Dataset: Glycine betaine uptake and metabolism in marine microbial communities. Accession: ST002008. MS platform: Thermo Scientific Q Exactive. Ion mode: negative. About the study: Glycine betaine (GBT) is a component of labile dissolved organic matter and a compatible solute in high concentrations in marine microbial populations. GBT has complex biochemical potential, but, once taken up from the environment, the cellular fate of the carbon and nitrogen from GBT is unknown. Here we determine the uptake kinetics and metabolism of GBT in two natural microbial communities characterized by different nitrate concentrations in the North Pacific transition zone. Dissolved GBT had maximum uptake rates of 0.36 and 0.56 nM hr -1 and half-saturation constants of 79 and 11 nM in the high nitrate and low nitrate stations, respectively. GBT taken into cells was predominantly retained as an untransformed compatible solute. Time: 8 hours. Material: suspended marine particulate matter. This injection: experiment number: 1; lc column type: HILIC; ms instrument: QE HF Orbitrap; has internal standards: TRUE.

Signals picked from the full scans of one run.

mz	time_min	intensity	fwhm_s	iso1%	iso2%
116.9274	0.08	4.3e7	20	-	-
80.9640	0.08	6.4e6	4	-	-
107.0352	0.08	4.2e6	6	-	-
83.0239	0.08	4.1e6	4	-	-
145.0510	0.08	2.0e6	4	-	-
68.0129	0.08	1.9e6	4	-	-
122.0349	0.08	1.7e6	5	-	-
99.9246	0.08	1.6e6	4	-	-
136.0507	0.08	1.5e6	4	-	-
86.0235	0.08	1.5e6	4	-	-
82.0286	0.08	1.3e6	5	-	-
131.0353	0.08	1.3e6	4	-	-
98.0236	0.08	8.2e5	4	-	-
171.0668	0.08	7.7e5	5	-	-
73.0283	0.08	7.5e5	60	-	-
157.0512	0.08	7.1e5	7	-	-
159.0668	0.08	6.5e5	6	-	-
135.9441	0.12	1.1e7	4	-	-
85.9984	0.12	6.1e6	5	-	-
137.9396	0.12	4.2e6	4	-	-
88.0392	0.12	1.0e6	4	-	-
61.9871	0.13	1.2e7	7	-	-
106.0399	0.15	7.3e6	4	-	-
60.0079	0.15	3.6e6	8	-	-
75.0075	0.15	1.8e6	443	-	-
109.0396	0.15	1.6e6	4	-	-
91.0290	0.15	1.0e6	4	-	-
82.0399	0.15	9.7e5	4	-	-
92.0242	0.15	7.3e5	5	-	-
61.0008	0.16	1.3e6	7	-	-
60.8696	0.18	6.4e5	6	-	-
60.9828	0.21	1.3e6	14	-	-
61.1145	0.23	6.8e5	10	-	-
194.9054	0.26	6.7e5	40	-	-
62.9961	0.34	7.5e6	29	-	-
212.0748	0.38	8.1e7	34	10	4
61.1145	0.38	8.4e5	29	-	-
156.0116	0.39	7.1e6	386	6	-
60.9879	0.41	6.0e6	23	-	-
106.0400	0.44	5.7e6	4	-	-
107.0352	0.44	1.8e6	4	-	-
132.0557	0.44	1.0e6	5	-	-
255.2331	0.45	1.2e6	439	-	-
60.9958	0.47	6.8e6	67	-	-
60.8696	0.53	7.8e5	11	-	-
60.9830	0.55	1.4e6	11	-	-
65.0134	0.57	7.8e5	6	-	-
61.9954	0.60	9.2e6	4	-	-
61.9871	0.63	2.4e6	17	-	-
107.0352	0.64	2.0e6	6	-	-
60.9831	0.64	1.4e6	9	-	-
132.0557	0.64	1.3e6	4	-	-
283.2645	0.64	1.0e6	158	-	-
145.0510	0.64	7.6e5	11	-	-
91.0290	0.64	7.5e5	11	-	-
109.0396	0.73	1.0e6	4	-	-
82.0399	0.73	6.9e5	4	-	-
106.0399	0.82	5.8e6	4	-	-
107.0352	0.82	1.8e6	4	-	-
60.9830	0.88	1.3e6	19	-	-
60.8696	0.88	6.3e5	4	-	-
60.8696	0.93	6.4e5	5	-	-
248.9733	1.01	2.9e7	544	-	-
61.9871	1.03	2.5e6	24	-	-
61.1145	1.06	7.7e5	7	-	-
60.8696	1.06	7.6e5	5	-	-
83.0239	1.17	1.9e6	4	-	-
61.0007	1.17	1.4e6	11	-	-
61.9952	1.27	1.0e7	219	-	-
62.9961	1.27	7.7e6	527	-	-
60.9879	1.27	6.2e6	15	-	-
60.9829	1.27	1.2e6	14	-	-
61.0002	1.28	1.4e6	26	-	-
61.9871	1.30	2.6e6	8	-	-
106.0400	1.31	9.1e6	4	6	-
107.0352	1.31	2.8e6	4	-	-
132.0557	1.31	1.7e6	5	-	-
145.0510	1.31	1.0e6	4	-	-
120.0557	1.31	9.3e5	6	-	-
121.0509	1.31	7.9e5	5	-	-
130.0401	1.31	7.5e5	7	-	-
118.0400	1.31	7.5e5	6	-	-
60.9833	1.33	1.4e6	15	-	-
61.9871	1.39	2.5e6	17	-	-
61.0010	1.46	1.2e6	14	-	-
60.8696	1.46	6.6e5	15	-	-
132.0557	1.54	6.7e5	5	-	-
60.9956	1.62	6.6e6	19	-	-
107.0352	1.74	1.2e6	7	-	-
135.9441	1.82	1.2e6	41	-	-
107.0352	1.87	1.7e6	9	-	-
60.9878	1.88	6.8e6	19	-	-
106.0399	1.95	5.4e6	9	-	-
132.0557	1.95	7.6e5	9	-	-
293.1761	1.98	9.1e5	9	15	-
61.0003	2.06	1.3e6	14	-	-
60.9831	2.12	1.5e6	21	-	-
106.0399	2.15	9.0e6	4	6	-
107.0352	2.15	2.8e6	4	-	-
132.0557	2.15	1.6e6	5	-	-
109.0396	2.15	1.1e6	4	-	-
145.0510	2.15	8.7e5	5	-	-
120.0556	2.15	8.0e5	6	-	-
105.0447	2.15	7.2e5	4	-	-
171.0668	2.15	7.1e5	8	-	-
91.0290	2.15	6.6e5	5	-	-
118.0400	2.15	6.6e5	5	-	-
166.0536	2.17	9.4e5	180	-	-
157.1226	2.20	3.4e6	7	12	-
83.0239	2.22	1.4e6	6	-	-
61.9871	2.27	2.5e6	30	-	-
61.0005	2.28	1.6e6	31	-	-
143.1068	2.31	3.1e6	7	8	-
207.0118	2.31	2.1e6	8	10	-
185.0272	2.31	1.0e6	8	-	-
60.9958	2.39	7.0e6	115	-	-
60.9879	2.41	6.4e6	43	-	-
60.9833	2.42	1.3e6	12	-	-
106.0399	2.44	6.7e6	4	-	-
107.0352	2.44	1.9e6	4	-	-
132.0557	2.44	1.2e6	4	-	-
145.0861	2.45	1.1e6	7	-	-
129.0911	2.48	1.3e6	7	9	-
135.9441	2.53	1.1e6	146	-	-
193.0501	2.58	7.6e5	8	13	-
106.0399	2.61	6.7e6	4	-	-
107.0352	2.61	2.0e6	4	-	-
132.0557	2.61	1.2e6	4	-	-
91.0290	2.61	7.9e5	4	-	-
145.0510	2.61	6.6e5	4	-	-
139.0061	2.62	5.4e6	8	3	5
96.9589	2.62	1.4e6	9	-	-
60.8695	2.62	7.3e5	5	-	-
383.0961	2.64	8.5e5	5	-	-
171.1019	2.65	7.1e5	9	-	-
60.8696	2.67	7.5e5	16	-	-
115.0753	2.69	1.2e7	4	6	-
131.0704	2.69	5.8e6	5	-	-
91.0209	2.69	5.4e6	4	-	-
183.1020	2.69	7.3e5	4	-	-
185.0814	2.70	1.6e6	4	-	-
225.1607	2.70	1.5e6	4	-	-
61.0006	2.70	1.4e6	29	-	-
173.1176	2.70	1.4e6	4	-	-
237.1244	2.70	1.3e6	5	-	-
157.0862	2.70	8.6e5	5	-	-
199.0247	2.70	7.1e5	5	-	-
261.1347	2.70	6.4e5	4	-	-
101.0596	2.72	6.6e5	7	-	-
60.9831	2.75	1.4e6	11	-	-
116.9275	2.78	2.8e6	51	-	-
61.0005	2.86	1.5e6	19	-	-
107.0352	2.89	1.7e6	3	-	-
60.9824	2.93	9.5e5	6	-	-
339.9043	2.96	8.5e5	34	-	-
124.9904	2.96	6.8e5	26	-	-
337.9063	2.98	1.8e6	46	-	-
114.9352	2.98	1.2e6	58	-	-
61.1145	2.98	8.2e5	22	-	-
60.8696	2.98	7.1e5	9	-	-
61.9871	3.01	2.3e6	53	-	-
60.9918	3.09	6.6e8	248	-	-
107.0352	3.10	1.5e6	5	-	-
109.0396	3.10	1.3e6	5	-	-
91.0290	3.10	7.4e5	6	-	-
60.8697	3.14	7.5e5	13	-	-
61.0010	3.15	1.1e6	8	-	-
60.9830	3.18	1.2e6	7	-	-
106.0400	3.21	1.0e7	4	4	-
107.0352	3.21	3.0e6	4	-	-
83.0239	3.21	2.5e6	4	-	-
109.0397	3.21	1.7e6	4	-	-
132.0557	3.21	1.4e6	4	-	-
145.0510	3.21	1.3e6	5	-	-
91.0290	3.21	1.2e6	4	-	-
82.0399	3.21	1.2e6	4	-	-
92.0242	3.21	9.2e5	4	-	-
82.0287	3.21	7.9e5	5	-	-
131.0353	3.21	6.8e5	12	-	-
148.0508	3.21	6.4e5	5	-	-
60.9831	3.28	1.5e6	12	-	-
60.9879	3.34	6.2e6	36	-	-
61.9871	3.34	2.4e6	46	-	-
61.0011	3.39	1.1e6	12	-	-
60.8696	3.40	6.8e5	4	-	-
133.9907	3.42	7.5e5	24	-	-
129.0597	3.46	3.5e6	23	7	-
60.9828	3.59	1.3e6	8	-	-
106.0399	3.61	4.6e6	4	7	-
107.0352	3.61	1.5e6	4	-	-
60.8696	3.61	7.2e5	19	-	-
132.0557	3.61	6.4e5	4	-	-
60.9831	3.67	1.1e6	5	-	-
116.9274	3.70	2.2e6	52	-	-
107.0352	3.78	9.6e5	5	-	-
106.0399	3.79	3.7e6	5	6	-
83.0239	3.79	1.1e6	8	-	-
109.0397	3.79	7.9e5	7	-	-
110.9746	3.89	8.9e5	16	-	-
60.9831	3.95	1.4e6	22	-	-
82.9529	3.95	9.5e5	19	-	-
91.0290	3.98	7.7e5	4	-	-
60.8696	3.98	6.7e5	6	-	-
61.0005	4.03	1.4e6	35	-	-
60.8696	4.03	7.6e5	5	-	-
60.9832	4.11	9.7e5	7	-	-
132.0557	4.11	6.6e5	8	-	-
106.0399	4.12	3.9e6	8	7	-
107.0352	4.12	1.0e6	9	-	-
60.9958	4.14	6.1e6	11	-	-
109.0396	4.14	8.2e5	9	-	-
249.9767	4.14	7.6e5	269	-	-
115.0255	4.21	3.3e6	6	-	-
114.0193	4.21	1.8e6	16	-	-
61.9953	4.26	8.6e6	4	-	-
115.0255	4.28	3.1e6	7	5	-
137.0347	4.28	2.0e6	31	-	-
61.9871	4.29	2.3e6	20	-	-
60.9831	4.29	1.3e6	12	-	-
93.0447	4.29	1.0e6	27	-	-
60.9827	4.32	7.8e5	6	-	-
61.0014	4.40	9.1e5	15	-	-
60.9830	4.43	1.3e6	8	-	-
61.9871	4.45	2.3e6	4	-	-
83.0239	4.45	1.3e6	8	-	-
61.0004	4.49	1.4e6	41	-	-
116.9275	4.54	1.8e6	12	-	-
61.9871	4.56	2.9e6	7	-	-
60.9957	4.60	6.8e6	57	-	-
106.0399	4.62	3.5e6	4	-	-
60.9829	4.62	1.3e6	12	-	-
146.9651	4.74	1.8e6	31	-	-
61.9871	4.76	3.5e7	21	-	-
209.9487	4.77	2.0e6	14	16	15
60.9831	4.81	1.3e6	7	-	-
107.0352	4.82	8.5e5	10	-	-
60.8696	4.90	7.9e5	13	-	-
60.9918	4.93	6.7e8	308	-	-
60.9828	4.98	1.2e6	9	-	-
132.0556	5.01	1.2e6	7	-	-
130.0401	5.01	6.6e5	8	-	-
106.0399	5.07	1.2e7	4	5	-
107.0352	5.07	3.1e6	4	-	-
83.0239	5.07	2.7e6	4	-	-
109.0396	5.07	1.9e6	4	-	-
82.0399	5.07	1.6e6	6	-	-
91.0290	5.07	1.6e6	4	-	-
145.0510	5.07	1.4e6	6	-	-
92.0242	5.07	1.2e6	7	-	-
121.0509	5.07	7.7e5	5	-	-
68.0130	5.07	7.4e5	4	-	-
136.0506	5.07	7.1e5	5	-	-
60.9831	5.14	1.3e6	10	-	-
107.0352	5.21	1.4e6	5	-	-
60.9831	5.21	1.1e6	11	-	-
60.8695	5.28	6.8e5	6	-	-
60.9830	5.29	1.4e6	9	-	-
61.1144	5.31	7.8e5	7	-	-
114.9351	5.32	6.6e5	26	-	-
134.0462	5.32	6.6e5	27	-	-
61.0005	5.34	1.4e6	45	-	-
107.0352	5.46	1.2e6	5	-	-
61.9952	5.49	1.0e7	308	-	-
136.0403	5.50	4.5e6	21	5	-
179.0868	5.52	2.2e6	35	-	-
71.0126	5.54	1.3e6	38	-	-
60.9832	5.61	1.2e6	16	-	-
65.0133	5.64	7.9e5	10	-	-
106.0399	5.67	5.3e6	7	6	-
109.0396	5.67	1.1e6	7	-	-
82.0399	5.67	7.5e5	9	-	-
107.0352	5.69	1.4e6	12	-	-
91.0290	5.69	6.4e5	10	-	-
132.0557	5.69	6.3e5	16	-	-
60.9831	5.70	1.5e6	11	-	-
60.9831	5.75	1.4e6	6	-	-
60.8695	5.77	7.0e5	6	-	-
60.9878	5.80	6.2e6	6	-	-
83.0239	5.81	1.6e6	8	-	-
145.0510	5.81	7.3e5	5	-	-
94.9795	5.83	1.5e6	67	7	-
61.0004	5.89	1.4e6	26	-	-
60.8696	5.90	6.5e5	7	-	-
107.0352	5.98	1.5e6	4	-	-
89.0232	6.01	1.8e6	8	-	-
60.9828	6.01	1.1e6	9	-	-
60.9879	6.04	6.2e6	38	-	-
60.0079	6.06	1.7e6	41	8	-
61.0008	6.12	1.3e6	20	-	-
60.9830	6.16	1.4e6	15	-	-
106.0399	6.32	9.4e6	4	5	-
107.0352	6.32	2.5e6	3	-	-
83.0239	6.32	2.4e6	4	-	-
109.0396	6.32	1.6e6	4	-	-
91.0290	6.32	1.2e6	4	-	-
82.0399	6.32	1.1e6	4	-	-
145.0511	6.32	1.1e6	4	-	-
132.0557	6.32	9.8e5	5	-	-
65.0133	6.32	8.3e5	6	-	-
92.0242	6.32	6.8e5	4	-	-
82.0286	6.32	6.7e5	4	-	-
60.8696	6.35	6.8e5	16	-	-
61.0004	6.36	1.4e6	17	-	-
60.9958	6.38	6.4e6	64	-	-
60.9831	6.46	1.3e6	19	-	-
145.0511	6.46	6.5e5	6	-	-
106.0399	6.53	1.2e7	4	-	-
107.0352	6.53	2.9e6	4	-	-
83.0239	6.53	2.4e6	4	-	-
109.0396	6.53	2.0e6	4	-	-
82.0399	6.53	1.5e6	4	-	-
132.0557	6.53	1.5e6	4	-	-
91.0290	6.53	1.4e6	4	-	-
145.0511	6.53	1.2e6	4	-	-
92.0242	6.53	1.1e6	5	-	-
136.0506	6.53	6.8e5	7	-	-
121.0509	6.53	6.8e5	5	-	-
148.0507	6.53	6.7e5	6	-	-
82.0286	6.53	6.5e5	5	-	-
105.0447	6.53	6.5e5	4	-	-
60.9828	6.61	9.3e5	16	-	-
89.0232	6.66	4.5e6	49	-	-
61.0004	6.69	1.4e6	60	-	-
60.8696	6.72	8.5e5	7	-	-
61.1145	6.72	8.2e5	13	-	-
83.0239	6.73	1.7e6	6	-	-
109.0396	6.73	1.1e6	7	-	-
61.0016	6.73	1.0e6	6	-	-
82.0399	6.73	6.5e5	8	-	-
60.9879	6.81	6.5e6	27	-	-
61.9871	6.81	2.2e6	22	-	-
116.9274	6.87	1.2e6	8	-	-
60.9829	6.89	1.4e6	8	-	-
61.9871	6.94	2.3e6	8	-	-
89.0232	6.94	2.1e6	11	-	-
166.0536	6.95	9.0e5	288	-	-
60.8696	7.00	7.4e5	8	-	-
61.1145	7.00	7.4e5	15	-	-
106.0399	7.05	7.8e6	4	5	-
107.0352	7.05	1.9e6	5	-	-
132.0557	7.05	1.2e6	5	-	-
145.0510	7.05	7.9e5	6	-	-
120.0556	7.05	7.8e5	7	-	-
91.0290	7.05	7.7e5	8	-	-
171.0668	7.05	7.5e5	8	-	-
130.0400	7.05	6.9e5	8	-	-
121.0508	7.05	6.3e5	6	-	-
60.9830	7.06	1.4e6	8	-	-
61.0010	7.11	9.7e5	11	-	-
60.9834	7.16	1.2e6	5	-	-
116.9274	7.22	1.3e6	46	-	-
124.9903	7.24	1.8e6	9	-	-
60.9826	7.27	1.0e6	5	-	-
60.9879	7.29	5.9e6	59	-	-
61.9871	7.30	2.5e6	20	-	-
60.9832	7.41	1.1e6	8	-	-
61.0005	7.51	9.7e5	33	-	-
61.9871	7.54	2.4e6	8	-	-
61.9871	7.63	2.5e6	4	-	-
124.9904	7.66	5.1e6	29	-	-
61.9871	7.69	2.8e6	16	-	-
109.0396	7.69	1.1e6	8	-	-
60.9831	7.69	9.5e5	10	-	-
145.0510	7.69	7.7e5	4	-	-
60.9831	7.86	9.9e5	10	-	-
303.6814	7.92	1.4e6	55	-	-
305.6795	7.92	7.9e5	55	-	-
106.0399	7.94	4.6e6	16	6	-
107.0352	7.94	1.5e6	15	-	-
128.0343	7.97	3.5e6	15	7	9
60.9836	7.99	1.0e6	7	-	-
221.8955	8.06	6.5e5	20	-	-
184.8223	8.08	2.5e6	23	-	-
180.8264	8.08	2.5e6	31	-	-
142.9163	8.09	6.2e6	31	-	-
182.8243	8.09	4.9e6	26	-	-
158.8442	8.09	6.6e5	20	-	-
60.9827	8.11	1.1e6	9	-	-
80.9156	8.14	4.8e7	27	-	-
78.9177	8.14	4.2e7	28	-	-
140.9183	8.15	5.9e6	30	-	-
180.8415	8.15	2.3e6	37	-	-
160.8422	8.15	1.1e6	19	-	-
61.1145	8.20	6.9e5	38	-	-
60.8695	8.20	6.6e5	14	-	-
60.9830	8.22	1.3e6	8	-	-
178.8435	8.23	2.1e6	39	-	-
264.7367	8.23	1.1e6	13	-	-
262.7387	8.23	8.5e5	18	20	-
60.9819	8.28	1.2e6	7	-	-
61.0008	8.33	1.3e6	4	-	-
60.9957	8.36	6.4e6	72	-	-
60.9831	8.55	1.3e6	20	-	-
61.0003	8.60	1.4e6	31	-	-
60.9831	8.65	1.2e6	7	-	-
80.9640	8.66	8.7e5	29	-	-
60.0079	8.68	2.1e6	178	-	-
107.0352	8.71	1.9e6	4	-	-
83.0239	8.71	1.1e6	6	-	-
91.0290	8.71	8.1e5	11	-	-
